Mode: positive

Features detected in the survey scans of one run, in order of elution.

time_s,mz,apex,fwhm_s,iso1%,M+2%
1119,186.951,3.4e1,4,-,-
1120,145.928,4.8e1,9,-,-
1120,258.882,3.4e1,7,-,-
1122,100.931,3.3e1,23,-,-
1123,142.958,3.5e1,14,-,-
1125,143.958,5.0e1,48,-,-
1133,135.944,5.4e1,30,-,-
1135,135.946,5.3e1,8,-,-
1136,186.954,3.8e1,6,-,-
1137,145.930,5.5e1,18,-,-
1141,135.943,5.8e1,8,-,-
1148,117.934,6.7e1,51,-,-
1150,145.930,5.4e1,11,-,-
1153,146.938,4.6e1,5,-,-
1154,106.990,3.7e1,39,-,-
1155,145.930,6.1e1,17,-,-
1158,143.957,5.2e1,12,-,-
1158,149.952,3.2e1,3,-,-
